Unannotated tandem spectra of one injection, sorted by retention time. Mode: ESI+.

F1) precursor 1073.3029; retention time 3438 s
peak 1039.3444 9999 | peak 1037.8812 2492 | peak 355.0629 2252 | peak 341.0278 1703 | peak 356.0621 1540 | peak 498.4314 1515 | peak 503.1294 1449 | peak 429.1848 1291 | peak 1056.5143 1265 | peak 357.1020 1104 | peak 1015.4672 1080 | peak 431.1969 1017 | peak 373.0937 1008 | peak 430.1783 983 | peak 577.3550 923 | peak 281.0421 859 | peak 267.0155 824 | peak 952.6663 803 | peak 1012.0104 722 | peak 505.2938 701 | peak 445.3070 673 | peak 1024.9949 663 | peak 579.2563 630 | peak 759.7083 626 | peak 325.0878 610 | peak 923.1825 604 | peak 825.8148 575 | peak 503.9973 553

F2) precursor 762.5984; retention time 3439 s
peak 184.0119 9999 | peak 185.0089 2051 | peak 663.4629 1496 | peak 186.0296 773 | peak 621.6091 613 | peak 744.6719 471 | peak 719.6404 315

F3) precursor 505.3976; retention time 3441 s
peak 487.4126 9999 | peak 282.9981 6147 | peak 460.2603 3435 | peak 281.0468 3274 | peak 417.0792 3230 | peak 488.4579 3010 | peak 489.2018 2207 | peak 282.0121 1922 | peak 343.0368 1389 | peak 447.3389 1235 | peak 445.4803 1014 | peak 496.9553 773 | peak 469.4208 731 | peak 418.0582 679 | peak 400.9897 663 | peak 301.2424 617 | peak 446.2430 581 | peak 431.4325 574 | peak 221.0876 552 | peak 415.1068 532 | peak 370.9162 531 | peak 442.4730 519 | peak 444.6613 513 | peak 459.4601 512 | peak 283.9510 478 | peak 223.1193 450 | peak 421.3318 404 | peak 341.1643 391

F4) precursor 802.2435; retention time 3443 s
peak 758.5909 9999 | peak 759.5665 7992 | peak 184.0365 4514 | peak 677.5918 3042 | peak 678.5917 2285 | peak 661.6547 1648 | peak 660.7512 1490 | peak 418.2249 1289 | peak 679.6642 1163 | peak 784.6858 988 | peak 185.0268 873 | peak 783.6985 751 | peak 236.9887 640 | peak 743.5552 554 | peak 653.2759 550 | peak 414.4414 508 | peak 757.7086 496 | peak 311.1658 481 | peak 742.6271 449 | peak 703.7405 412 | peak 385.2635 388 | peak 659.8132 375 | peak 355.0956 352 | peak 639.7375 350 | peak 518.2902 329 | peak 412.4725 325 | peak 638.5763 312

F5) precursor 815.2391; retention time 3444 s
peak 184.0723 9999 | peak 185.0760 3012 | peak 186.0768 2201 | peak 146.9813 586 | peak 757.5037 366 | peak 124.9996 359

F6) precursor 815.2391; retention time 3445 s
peak 757.6335 9999 | peak 183.9777 4963 | peak 631.6752 4748 | peak 773.5852 3593 | peak 185.0939 2035 | peak 772.6289 1874 | peak 675.6216 1699 | peak 186.0663 1449 | peak 674.5316 1348 | peak 797.9855 1186 | peak 630.6772 994 | peak 756.6188 804 | peak 432.3207 785 | peak 565.0468 682 | peak 798.7870 655 | peak 629.6398 628 | peak 758.7114 525 | peak 693.7018 500 | peak 697.1091 489 | peak 534.3876 477 | peak 799.7250 438 | peak 698.1360 416 | peak 755.5347 370 | peak 632.5731 356 | peak 637.0732 330

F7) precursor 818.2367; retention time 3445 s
peak 184.0723 9999 | peak 677.5449 9306 | peak 164.0075 5122 | peak 655.5615 3654 | peak 120.9656 2937 | peak 759.5274 2844 | peak 146.9812 2436 | peak 635.5311 1701 | peak 613.5546 965 | peak 775.5208 781 | peak 491.2504 609 | peak 124.9993 336 | peak 676.5292 327 | peak 443.2497 318

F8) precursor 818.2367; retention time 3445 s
peak 759.5725 9999 | peak 775.5934 8007 | peak 677.5873 6699 | peak 758.5808 1581 | peak 774.8867 898 | peak 633.7054 806 | peak 695.5880 697 | peak 183.9854 676 | peak 800.7085 522 | peak 741.0959 435

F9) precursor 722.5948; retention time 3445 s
peak 184.0724 9999 | peak 598.5507 2932 | peak 185.0761 2568 | peak 186.0768 1122 | peak 146.9810 340

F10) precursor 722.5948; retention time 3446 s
peak 184.0201 9999 | peak 598.5839 9579 | peak 185.0015 2849 | peak 186.0012 1254 | peak 599.2629 362

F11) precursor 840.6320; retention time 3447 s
peak 183.9864 9999 | peak 184.9856 1998 | peak 840.6409 1854 | peak 781.5842 575 | peak 655.5704 511 | peak 782.6323 464 | peak 780.5547 396

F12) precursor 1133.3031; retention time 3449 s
peak 1099.3302 9999 | peak 355.0458 7255 | peak 429.0617 5639 | peak 639.1893 5405 | peak 637.2211 5024 | peak 638.3318 4633 | peak 1098.4509 4221 | peak 341.0100 4067 | peak 357.0787 3999 | peak 729.1984 3879 | peak 415.0502 3820 | peak 564.2043 3215 | peak 491.1713 3200 | peak 431.1565 3183 | peak 803.2084 3066 | peak 355.9942 2834 | peak 489.1112 2768 | peak 430.1786 2527 | peak 565.1302 2413 | peak 281.0736 2407 | peak 727.2269 2148 | peak 505.1441 2091 | peak 503.1996 2002 | peak 370.9532 1931 | peak 728.2665 1929 | peak 713.1849 1921 | peak 1097.0607 1838 | peak 655.2402 1817

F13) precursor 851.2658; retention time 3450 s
peak 184.0722 9999 | peak 355.0672 1913 | peak 356.0696 1692 | peak 357.0640 1456 | peak 358.0676 1270 | peak 668.5930 1193 | peak 285.0090 949 | peak 281.0509 864 | peak 116.9357 713 | peak 187.8183 701 | peak 292.3500 686 | peak 190.8084 670 | peak 289.9737 640 | peak 436.3253 639 | peak 720.2786 634 | peak 817.1899 629 | peak 252.0804 594 | peak 154.0794 563 | peak 152.8609 557

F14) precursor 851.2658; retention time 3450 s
peak 372.0343 9999 | peak 447.0936 8814 | peak 373.0651 8792 | peak 371.0953 7840 | peak 446.2025 6947 | peak 792.7147 6835 | peak 355.9933 6822 | peak 791.6360 6458 | peak 357.0224 6395 | peak 448.1561 6261 | peak 430.0937 5731 | peak 445.1083 5381 | peak 355.0283 5278 | peak 432.1139 5004 | peak 374.1069 4977 | peak 431.2120 4896 | peak 358.0994 4142 | peak 282.0530 3359 | peak 520.1467 3323 | peak 281.0780 3220 | peak 283.0834 3159 | peak 266.9644 2899 | peak 341.9581 2776 | peak 184.0455 2697 | peak 429.1316 2605 | peak 521.1655 2437 | peak 343.0583 2336 | peak 522.1725 2314

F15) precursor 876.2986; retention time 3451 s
peak 445.1612 9999 | peak 817.6057 9794 | peak 371.1615 9276 | peak 355.1163 9062 | peak 858.7316 6572 | peak 857.6744 5678 | peak 429.1077 4670 | peak 816.7325 4245 | peak 577.4594 3452 | peak 341.0659 3376 | peak 281.0602 3286 | peak 503.0535 3139 | peak 697.2368 2976 | peak 519.1101 2749 | peak 815.7772 2624 | peak 818.7174 2573 | peak 790.5583 2409 | peak 266.9847 2225 | peak 756.6782 2115 | peak 798.6045 1927 | peak 812.7606 1817 | peak 757.5454 1576 | peak 639.3036 1359 | peak 859.7122 1339 | peak 690.7184 1316 | peak 593.4079 1312 | peak 578.4318 1266 | peak 669.2087 1257

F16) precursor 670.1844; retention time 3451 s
peak 359.0271 9999 | peak 341.0165 6450 | peak 355.0684 4978 | peak 221.0833 3398 | peak 149.0442 3112 | peak 225.0418 3015 | peak 285.0084 2580 | peak 429.0869 2383 | peak 299.0605 1667 | peak 239.0938 1650 | peak 281.0499 1219 | peak 400.9832 1186 | peak 167.0546 695 | peak 418.9939 640 | peak 283.2620 541 | peak 311.2933 508 | peak 312.2963 504 | peak 475.0011 502 | peak 284.2653 479 | peak 266.9975 415 | peak 342.9957 351 | peak 324.9851 315

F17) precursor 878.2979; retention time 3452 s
peak 818.7181 9999 | peak 355.0738 6088 | peak 371.1215 5458 | peak 341.0729 4475 | peak 796.8489 3823 | peak 860.7041 3823 | peak 445.2697 3737 | peak 819.6599 3613 | peak 429.1681 3518 | peak 577.4906 2949 | peak 801.5680 2929 | peak 859.5887 2715 | peak 579.4042 2683 | peak 505.2693 2661 | peak 641.3691 2478 | peak 356.0097 2333 | peak 356.9608 2224 | peak 431.1389 2220 | peak 594.4644 2164 | peak 502.9874 2044 | peak 743.1791 1993 | peak 373.2416 1960 | peak 281.0820 1920 | peak 447.1828 1916 | peak 694.6909 1700 | peak 372.1909 1678 | peak 727.2074 1614 | peak 815.0814 1566

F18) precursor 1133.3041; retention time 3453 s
peak 1098.1953 9999 | peak 637.1486 9433 | peak 638.1121 8838 | peak 355.0540 6797 | peak 429.0368 6475 | peak 728.1322 4752 | peak 356.1658 4646 | peak 341.0238 4108 | peak 564.1782 4065 | peak 563.2727 3719 | peak 430.1398 3420 | peak 489.1492 3347 | peak 281.0294 3195 | peak 490.1509 3105 | peak 727.1628 2726 | peak 712.1769 2364 | peak 266.9555 2257 | peak 654.2122 2157 | peak 371.0981 2020 | peak 325.0433 1997 | peak 504.1654 1934 | peak 802.2635 1861 | peak 415.0298 1793 | peak 970.6765 1775 | peak 1096.9902 1766 | peak 475.0008 1743 | peak 971.7460 1695 | peak 653.2043 1642

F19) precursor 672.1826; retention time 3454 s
peak 361.0245 9999 | peak 359.0272 8769 | peak 343.0146 6313 | peak 341.0162 6269 | peak 357.0662 5537 | peak 360.0275 5063 | peak 149.0442 5014 | peak 355.0685 4763 | peak 221.0833 4148 | peak 225.0418 3830 | peak 431.0855 3303 | peak 342.0168 3254 | peak 285.0085 2888 | peak 356.0689 2802 | peak 239.0935 2442 | peak 299.0602 1813 | peak 429.0863 1654 | peak 223.0796 1616 | peak 227.0381 1481 | peak 402.9810 1405 | peak 430.0877 1363 | peak 287.0055 1234 | peak 281.0501 1179 | peak 226.0412 1164 | peak 222.0837 1133 | peak 167.0546 1107 | peak 301.0578 1088 | peak 286.0079 1028

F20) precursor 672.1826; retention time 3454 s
peak 431.1107 9999 | peak 429.1305 4541 | peak 430.1436 3598 | peak 357.1074 1489 | peak 355.0962 1322 | peak 343.0331 1001 | peak 341.0364 911 | peak 356.1002 799 | peak 342.0228 591 | peak 431.7882 384

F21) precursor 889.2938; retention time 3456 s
peak 184.0658 9999 | peak 871.9912 5336 | peak 829.7556 3418 | peak 828.8459 3054 | peak 870.8555 2279 | peak 807.8500 1843 | peak 704.6829 1758 | peak 843.9508 1438 | peak 830.6821 1423 | peak 742.6465 1133 | peak 743.7241 1042 | peak 185.0551 1005 | peak 804.7395 982 | peak 262.0251 751 | peak 490.7690 657 | peak 801.5352 637 | peak 791.6681 582 | peak 703.7220 575 | peak 621.6821 500 | peak 748.5338 499 | peak 699.7887 469 | peak 813.8440 459 | peak 578.4470 444 | peak 802.4867 440 | peak 859.0309 437 | peak 561.6455 437 | peak 702.4211 434 | peak 632.4869 430

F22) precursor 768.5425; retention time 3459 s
peak 627.6126 9999 | peak 709.5985 6645 | peak 725.5548 3176 | peak 708.6780 488 | peak 628.3093 406

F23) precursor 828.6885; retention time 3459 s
peak 184.0724 9999 | peak 648.6270 1103 | peak 185.0761 1021 | peak 309.2775 873 | peak 300.2895 468 | peak 282.2777 468 | peak 645.4832 453

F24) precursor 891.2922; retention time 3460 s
peak 184.0724 9999 | peak 650.5840 1682 | peak 185.0755 1471 | peak 774.5749 1208 | peak 762.6945 550 | peak 460.1272 534 | peak 689.9922 530 | peak 385.4103 501 | peak 495.0621 466 | peak 96.1050 457 | peak 347.4031 453 | peak 766.3134 449 | peak 859.1357 445 | peak 113.1123 442 | peak 103.9599 413 | peak 316.1885 406 | peak 751.0672 406 | peak 122.8821 393 | peak 434.9268 383

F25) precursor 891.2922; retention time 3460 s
peak 833.7714 9999 | peak 712.1619 2812 | peak 873.7128 2798 | peak 638.0714 2644 | peak 184.0450 1760 | peak 832.5822 1498 | peak 808.5979 1433 | peak 809.7321 1399 | peak 637.2742 1379 | peak 767.9833 1377 | peak 831.6001 1274 | peak 705.6558 1092 | peak 828.8636 1078 | peak 565.9556 1030 | peak 828.0005 991 | peak 872.6456 939 | peak 670.2136 881 | peak 874.4540 867 | peak 806.7200 865 | peak 706.6721 820 | peak 184.9541 791 | peak 262.0253 767 | peak 858.4136 724 | peak 697.9888 676 | peak 655.5767 673 | peak 863.6157 646 | peak 861.3839 630 | peak 845.0840 608

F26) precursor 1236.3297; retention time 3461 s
peak 831.4467 9999 | peak 1177.3718 6134 | peak 713.2514 5897 | peak 1219.5347 5780 | peak 355.1171 5175 | peak 1178.0797 4332 | peak 824.8022 4073 | peak 952.7490 3719 | peak 796.9546 3704 | peak 890.9159 3392 | peak 1146.1865 3348 | peak 1148.0446 3155 | peak 281.0162 3058 | peak 861.6863 3025 | peak 929.8082 2971 | peak 357.0221 2929 | peak 1124.4397 2808 | peak 1178.8901 2666 | peak 654.2571 2649 | peak 822.7128 2613 | peak 816.2942 2586 | peak 476.1123 2482 | peak 789.3579 2416 | peak 499.2255 2323 | peak 771.6973 2270 | peak 1149.3069 2268 | peak 416.0071 2217 | peak 474.9517 2177

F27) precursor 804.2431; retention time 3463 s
peak 237.0780 9999 | peak 184.0723 7387 | peak 164.0075 1004 | peak 120.9659 763 | peak 311.0969 653 | peak 760.5334 584 | peak 413.3011 525 | peak 422.3610 505 | peak 412.8798 484 | peak 146.9805 470 | peak 481.4490 421 | peak 415.2932 402 | peak 115.9937 399 | peak 788.8539 394 | peak 521.0518 388 | peak 753.1224 373 | peak 521.5962 368 | peak 608.5958 366 | peak 183.2026 358 | peak 625.6479 355 | peak 197.0379 351 | peak 167.0407 345 | peak 615.4147 339 | peak 202.7657 338 | peak 396.7243 328

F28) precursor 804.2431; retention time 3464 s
peak 755.2621 9999 | peak 760.7217 6948 | peak 392.3344 6127 | peak 745.5121 3391 | peak 237.0531 2822 | peak 413.3373 2702 | peak 761.5862 2446 | peak 786.7429 2181 | peak 663.6497 1655 | peak 746.6177 1520 | peak 662.6970 1398 | peak 619.6838 1389 | peak 641.6860 1355 | peak 420.3300 1346 | peak 727.2738 1288 | peak 785.7449 1224 | peak 184.1066 989 | peak 605.6265 972 | peak 759.8649 917 | peak 418.4632 900 | peak 385.3464 882 | peak 679.6873 854 | peak 390.3345 832 | peak 387.3287 763 | peak 640.7685 693 | peak 416.3807 666 | peak 653.1927 619 | peak 621.6306 605

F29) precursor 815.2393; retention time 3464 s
peak 184.0129 9999 | peak 184.9898 3276 | peak 796.7410 2212 | peak 186.0089 2003 | peak 629.6199 1499 | peak 771.5499 1163 | peak 630.6195 1066 | peak 756.6639 803 | peak 797.8280 702 | peak 673.5819 542 | peak 772.5151 501 | peak 755.5316 438 | peak 674.7428 314

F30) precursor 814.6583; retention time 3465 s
peak 184.0723 9999 | peak 185.0760 2671 | peak 186.0767 1398

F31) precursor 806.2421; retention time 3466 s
peak 757.2289 9999 | peak 390.2815 9003 | peak 665.7217 8642 | peak 184.0284 4519 | peak 747.5878 4260 | peak 417.3574 4006 | peak 788.6807 2976 | peak 746.5946 2934 | peak 393.3328 2247 | peak 392.3128 2008 | peak 237.1044 1738 | peak 787.6908 1682 | peak 414.3304 1521 | peak 413.4160 990 | peak 664.7441 775 | peak 763.6462 768 | peak 391.3195 735 | peak 421.4877 669 | peak 621.6646 662 | peak 762.5770 662 | peak 387.3811 617 | peak 239.0717 591 | peak 760.8724 586 | peak 745.7064 585 | peak 776.1865 584 | peak 623.6851 584 | peak 729.2750 507 | peak 420.3955 496

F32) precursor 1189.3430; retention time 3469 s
peak 355.0735 9999 | peak 1127.3345 9467 | peak 1172.1440 8178 | peak 712.0103 6078 | peak 1154.9221 5341 | peak 503.1299 5156 | peak 850.6910 5156 | peak 876.7386 5048 | peak 1155.5438 5014 | peak 784.7552 4851 | peak 1105.7573 4438 | peak 793.2118 4148 | peak 1175.0522 4084 | peak 1031.0380 4018 | peak 1131.4854 3994 | peak 1132.9589 3957 | peak 250.9893 3908 | peak 801.0363 3884 | peak 903.1823 3440 | peak 445.1863 3423 | peak 1043.1259 3371 | peak 516.5054 3327 | peak 801.9760 3310 | peak 373.3992 3286 | peak 826.6521 3247 | peak 860.1090 3247 | peak 429.1489 3222 | peak 1061.0410 3139

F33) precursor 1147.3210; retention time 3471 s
peak 1113.2185 9999 | peak 429.0478 2068 | peak 355.0333 1842 | peak 430.0582 1105 | peak 356.0150 1019 | peak 431.0490 1003 | peak 340.9764 865 | peak 357.0084 792 | peak 1112.0587 773 | peak 280.9760 698 | peak 503.0597 644 | peak 1097.2808 511 | peak 371.1445 469 | peak 505.1528 453 | peak 504.1907 437 | peak 445.1881 376 | peak 342.9769 370 | peak 447.1138 332 | peak 342.0453 307

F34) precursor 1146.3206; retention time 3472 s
peak 1112.2753 9999 | peak 355.0669 2217 | peak 429.1303 2198 | peak 430.1159 1462 | peak 356.1957 1193 | peak 504.1825 981 | peak 341.0541 781 | peak 1111.0059 740 | peak 281.0421 631 | peak 503.1639 604 | peak 371.1495 582 | peak 445.1614 467 | peak 282.0225 460 | peak 1096.3280 407

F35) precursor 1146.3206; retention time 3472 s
peak 1111.1742 9999 | peak 429.1257 3503 | peak 355.0602 3405 | peak 503.2094 1433 | peak 341.0007 1348 | peak 281.0778 1074 | peak 371.1038 957 | peak 445.2087 865 | peak 1095.2701 356

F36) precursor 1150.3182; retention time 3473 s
peak 1115.3837 9999 | peak 1114.7771 3784 | peak 431.1697 2322 | peak 430.2025 1667 | peak 355.0828 1614 | peak 357.1646 1446 | peak 429.1621 1412 | peak 505.1898 1108 | peak 432.1412 1064 | peak 356.1289 1013 | peak 281.0659 750 | peak 343.0797 719 | peak 283.2060 626 | peak 267.1059 583 | peak 447.2274 574 | peak 358.0978 548 | peak 1113.6625 523 | peak 506.1642 520 | peak 504.2552 506 | peak 342.1489 491 | peak 372.1386 428 | peak 341.0692 428 | peak 1099.3356 357 | peak 282.0763 337 | peak 344.1693 336 | peak 1116.0713 325 | peak 433.1140 315 | peak 269.0284 308

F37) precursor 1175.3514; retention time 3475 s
peak 429.0612 9999 | peak 355.1140 8383 | peak 431.0817 7851 | peak 430.1210 5952 | peak 1113.3192 4829 | peak 503.2441 4714 | peak 341.0864 4260 | peak 281.0193 4155 | peak 445.2097 4113 | peak 357.0447 3713 | peak 505.2142 2981 | peak 356.1323 2861 | peak 371.0798 2121 | peak 266.9749 1642 | peak 1097.3561 1462 | peak 521.2192 1417 | peak 447.2021 1384 | peak 281.8237 1305 | peak 342.0526 1285 | peak 343.0825 1162 | peak 373.2409 1101 | peak 504.2979 1058 | peak 283.1288 972 | peak 446.1245 922 | peak 372.0417 905 | peak 577.0476 796 | peak 250.8971 714 | peak 415.1292 691

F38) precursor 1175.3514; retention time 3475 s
peak 429.0690 9999 | peak 355.0691 9511 | peak 1112.1433 4585 | peak 430.1185 4326 | peak 504.2263 3740 | peak 356.1108 3613 | peak 281.0087 3401 | peak 503.2157 3081 | peak 341.0036 2190 | peak 446.0582 1938 | peak 282.0371 1755 | peak 445.0881 1744 | peak 342.0049 1612 | peak 372.0705 1611 | peak 371.0948 1338 | peak 266.9585 1054 | peak 651.7344 816 | peak 325.1152 662 | peak 251.1578 598 | peak 816.3951 558 | peak 799.3572 534 | peak 268.0288 518 | peak 326.0929 451 | peak 577.1935 448 | peak 416.1070 403 | peak 297.2384 400 | peak 798.7026 358 | peak 249.0539 348

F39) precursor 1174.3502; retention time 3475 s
peak 429.0441 9999 | peak 355.0067 7148 | peak 503.0920 3593 | peak 1111.2660 3349 | peak 341.0260 3066 | peak 280.9883 2401 | peak 445.1416 2081 | peak 370.9988 1097 | peak 267.0565 707 | peak 250.9875 609 | peak 577.1367 587 | peak 264.9984 540 | peak 519.1606 534 | peak 324.9341 494 | peak 650.8055 347

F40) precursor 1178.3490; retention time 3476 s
peak 431.1575 9999 | peak 355.1807 6664 | peak 357.1031 6645 | peak 430.1203 6479 | peak 1115.4502 5610 | peak 356.1155 4648 | peak 283.0621 4226 | peak 432.1324 4028 | peak 429.2037 3320 | peak 445.2363 2866 | peak 281.1292 2844 | peak 342.0356 2556 | peak 433.1990 2370 | peak 504.1358 2345 | peak 505.1334 2114 | peak 358.1836 1950 | peak 506.3422 1861 | peak 446.2570 1833 | peak 521.2571 1654 | peak 373.1398 1639 | peak 341.1218 1517 | peak 282.1082 1495 | peak 343.0469 1461 | peak 507.1818 1318 | peak 269.0998 1310 | peak 503.1757 1308 | peak 579.0828 1308 | peak 447.2744 1274

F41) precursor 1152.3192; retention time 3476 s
peak 128.1416 9999 | peak 128.0308 9403 | peak 172.9416 6975 | peak 765.9901 6969 | peak 1052.5481 6394 | peak 320.3017 5986 | peak 163.8121 5850 | peak 226.2009 5818 | peak 276.2359 5735 | peak 128.1717 5457 | peak 259.9015 5421 | peak 375.7004 5400 | peak 140.0017 5227 | peak 445.9627 5209 | peak 171.0496 4924 | peak 250.0252 4913 | peak 110.9617 4824

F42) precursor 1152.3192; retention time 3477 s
peak 1117.2800 9999 | peak 1116.4171 1941 | peak 431.1953 1425 | peak 357.1062 1162 | peak 430.1253 1046 | peak 432.1166 875 | peak 433.1670 816 | peak 355.0434 725 | peak 1115.3914 647 | peak 356.0816 634 | peak 447.1409 601 | peak 506.1246 585 | peak 341.0170 448 | peak 358.0762 437 | peak 429.2392 403 | peak 359.1537 371 | peak 445.0638 311 | peak 341.9980 306

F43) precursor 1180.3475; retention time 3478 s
peak 432.1244 9999 | peak 431.2316 9809 | peak 356.0430 9452 | peak 357.0904 8578 | peak 371.1327 7983 | peak 429.0905 7895 | peak 343.1338 7675 | peak 433.0934 5937 | peak 358.2065 5561 | peak 430.1293 5273 | peak 1117.3666 4646 | peak 355.1443 3857 | peak 340.7498 3618 | peak 448.2597 3274 | peak 774.5449 3257 | peak 1144.1515 3130 | peak 818.4116 3037 | peak 281.0340 2988 | peak 374.2605 2922 | peak 1162.0942 2644 | peak 506.1514 2289 | peak 918.2383 2248 | peak 253.9838 2119 | peak 1120.4948 2082 | peak 1115.0634 2048 | peak 326.9884 2027 | peak 283.1262 1993 | peak 328.7816 1935

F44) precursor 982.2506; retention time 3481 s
peak 355.0592 9999 | peak 371.0269 8969 | peak 356.1102 7524 | peak 281.0509 7519 | peak 446.1811 6659 | peak 430.0698 5488 | peak 372.1907 4834 | peak 445.1339 4455 | peak 341.0471 4336 | peak 267.0441 3647 | peak 342.0338 3357 | peak 429.1448 3098 | peak 281.9683 2976 | peak 520.1698 2517 | peak 267.9963 1783 | peak 519.2983 1677 | peak 965.0740 1028 | peak 504.1254 886 | peak 518.6066 851 | peak 503.2523 728 | peak 325.0588 714 | peak 415.0606 710 | peak 824.7360 706 | peak 358.0612 631 | peak 223.0447 617 | peak 325.9615 602 | peak 250.9998 563 | peak 299.1197 532

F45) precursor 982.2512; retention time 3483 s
peak 445.1502 9999 | peak 371.0917 9018 | peak 355.0816 8529 | peak 281.0012 6742 | peak 341.0602 6620 | peak 429.1573 6074 | peak 519.1339 3493 | peak 267.0447 2099 | peak 503.2361 1438 | peak 297.1191 1150 | peak 250.9935 994 | peak 324.9499 978 | peak 415.0247 768 | peak 265.0867 561 | peak 593.2791 503 | peak 339.2833 460 | peak 299.0185 403 | peak 249.0320 390 | peak 268.0499 383 | peak 285.0117 381 | peak 964.6145 377 | peak 371.8912 352 | peak 356.0687 324 | peak 223.0629 322 | peak 949.3562 318 | peak 431.1720 302

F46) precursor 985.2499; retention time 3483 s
peak 355.0693 9999 | peak 356.1269 8022 | peak 446.1468 6977 | peak 357.0786 5307 | peak 447.1152 5292 | peak 283.0670 5209 | peak 358.1443 5209 | peak 372.1575 5175 | peak 371.1107 5087 | peak 343.1249 4560 | peak 430.2267 4541 | peak 445.2050 4440 | peak 341.0145 4301 | peak 431.1404 4101 | peak 373.2085 4021 | peak 342.1167 3979 | peak 506.2343 3830 | peak 281.0898 3186 | peak 429.2093 2790 | peak 448.1633 2433 | peak 432.2042 2169 | peak 267.0470 2115 | peak 326.9741 2090 | peak 868.1992 2031 | peak 282.1180 1887 | peak 325.0134 1830 | peak 269.0748 1747 | peak 967.0873 1699

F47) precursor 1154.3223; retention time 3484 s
peak 1154.3146 9999 | peak 1119.2910 92

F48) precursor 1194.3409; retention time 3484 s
peak 784.8696 9999 | peak 1177.2883 9876 | peak 1095.2483 8502 | peak 1046.2247 7319 | peak 1178.3668 7217 | peak 1159.0576 6689 | peak 893.7928 6211 | peak 1179.3486 5560 | peak 712.2975 4124 | peak 1051.9885 3928 | peak 759.6965 3782 | peak 370.9881 3707 | peak 345.1840 3696 | peak 533.4730 3543 | peak 711.3984 3457 | peak 297.9246 3443 | peak 1158.2311 3304 | peak 639.0735 3302 | peak 1045.3329 3238 | peak 845.3669 3021 | peak 1092.7682 2764 | peak 430.1847 2457 | peak 328.9268 2404 | peak 529.9719 2158 | peak 328.0353 2152 | peak 1176.3971 2117 | peak 918.8705 2091 | peak 846.0544 2046

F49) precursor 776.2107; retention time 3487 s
peak 392.3232 9999 | peak 237.0714 9223 | peak 651.6588 5444 | peak 733.6099 4570 | peak 385.2962 4101 | peak 239.0810 3091 | peak 238.0804 2309 | peak 732.6566 2151 | peak 758.4636 1791 | peak 652.6957 1705 | peak 184.0343 1592 | peak 207.0721 1110 | peak 311.1063 1058 | peak 635.6299 961 | peak 505.1761 936 | peak 313.0446 898 | peak 390.3482 563 | peak 386.1908 536 | peak 634.6671 485 | peak 387.2986 469 | peak 185.1332 453 | peak 312.1450 431 | peak 281.0610 381 | peak 743.3672 365 | peak 431.1795 360 | peak 429.2145 342

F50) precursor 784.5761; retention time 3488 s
peak 725.5873 9999 | peak 601.6064 1550 | peak 724.8788 1105 | peak 726.3402 418

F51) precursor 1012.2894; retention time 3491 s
peak 963.1716 9999 | peak 429.0594 7987 | peak 503.1122 6533 | peak 355.0765 4792 | peak 977.3513 3711 | peak 281.0509 3488 | peak 341.0356 2829 | peak 519.2141 1865 | peak 266.9822 1665 | peak 994.9524 1651 | peak 371.2292 1420 | peak 445.2086 1401 | peak 955.6654 1350 | peak 994.0350 1332 | peak 415.0716 984 | peak 956.6792 829 | peak 429.8864 789 | peak 725.0338 762 | peak 755.5654 646 | peak 593.1917 641 | peak 802.1150 607 | peak 565.1423 532 | peak 342.0586 505 | peak 757.7927 505 | peak 651.2191 479 | peak 976.5641 478 | peak 834.0840 430 | peak 805.3292 430

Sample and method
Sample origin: Mus musculus
Acquired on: LTQ Orbitrap Velos Pro
Time: 2 days
Method: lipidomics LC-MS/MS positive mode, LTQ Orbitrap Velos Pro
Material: lung
Dataset: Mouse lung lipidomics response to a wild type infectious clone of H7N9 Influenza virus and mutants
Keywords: omics, lipidomics, H7N9
Repository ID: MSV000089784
